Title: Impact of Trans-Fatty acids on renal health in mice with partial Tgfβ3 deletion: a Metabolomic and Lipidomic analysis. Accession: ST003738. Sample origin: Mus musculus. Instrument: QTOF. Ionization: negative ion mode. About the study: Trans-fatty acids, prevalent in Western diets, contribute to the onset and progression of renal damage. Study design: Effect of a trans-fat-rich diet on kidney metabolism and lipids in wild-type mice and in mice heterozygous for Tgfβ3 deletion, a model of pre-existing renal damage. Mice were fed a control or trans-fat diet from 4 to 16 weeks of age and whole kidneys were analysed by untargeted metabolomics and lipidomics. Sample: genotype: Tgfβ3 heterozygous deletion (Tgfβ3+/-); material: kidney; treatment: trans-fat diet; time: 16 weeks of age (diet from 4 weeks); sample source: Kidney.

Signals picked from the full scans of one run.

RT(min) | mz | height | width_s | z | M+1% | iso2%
25.31 | 174.996 | 1.0e3 | 16 | - | - | -
25.31 | 760.958 | 9.7e2 | 36 | - | - | -
25.33 | 254.926 | 1.2e3 | 11 | - | - | -
25.33 | 119.946 | 9.8e2 | 8 | - | - | -
25.33 | 646.971 | 9.6e2 | 230 | - | - | -
25.41 | 373.955 | 1.2e3 | 12 | - | - | -
25.41 | 139.891 | 1.2e3 | 34 | - | - | -
25.41 | 778.955 | 1.0e3 | 120 | - | - | -
25.41 | 104.996 | 8.5e2 | 29 | - | - | -
25.43 | 254.932 | 1.0e3 | 4 | - | - | -
25.43 | 174.908 | 8.7e2 | 10 | - | - | -
25.45 | 498.914 | 8.8e2 | 8 | - | - | -
25.46 | 217.952 | 8.4e2 | 15 | - | - | -
25.48 | 152.900 | 9.8e2 | 20 | - | - | -
25.48 | 458.001 | 9.0e2 | 10 | - | - | -
25.48 | 222.950 | 8.9e2 | 17 | - | - | -
25.48 | 262.912 | 8.4e2 | 9 | - | - | -
25.50 | 131.995 | 1.0e3 | 28 | - | - | -
25.50 | 442.894 | 9.5e2 | 10 | - | - | -
25.51 | 180.915 | 1.3e3 | 7 | - | - | -
25.51 | 204.955 | 1.2e3 | 26 | - | - | -
25.51 | 291.884 | 8.5e2 | 45 | - | - | -
25.53 | 254.928 | 1.1e3 | 37 | - | - | -
25.53 | 138.907 | 1.1e3 | 82 | - | - | -
25.53 | 147.011 | 9.5e2 | 40 | - | - | -
25.53 | 182.898 | 8.4e2 | 8 | - | - | -
25.55 | 250.145 | 1.3e3 | 300 | - | - | -
25.56 | 180.900 | 1.5e3 | 7 | - | - | -
25.56 | 660.969 | 1.1e3 | 152 | - | - | -
25.56 | 137.900 | 1.1e3 | 67 | - | - | -
25.56 | 760.962 | 1.0e3 | 12 | - | - | -
25.56 | 1062.924 | 1.0e3 | 199 | - | - | -
25.56 | 354.979 | 9.9e2 | 85 | - | - | -
25.56 | 143.937 | 9.6e2 | 7 | - | - | -
25.56 | 147.940 | 9.0e2 | 45 | - | - | -
25.56 | 227.967 | 8.6e2 | 47 | - | - | -
25.56 | 225.000 | 8.5e2 | 35 | - | - | -
25.58 | 290.936 | 1.1e3 | 130 | - | - | -
25.58 | 710.965 | 1.1e3 | 281 | - | - | -
25.58 | 105.014 | 9.1e2 | 30 | - | - | -
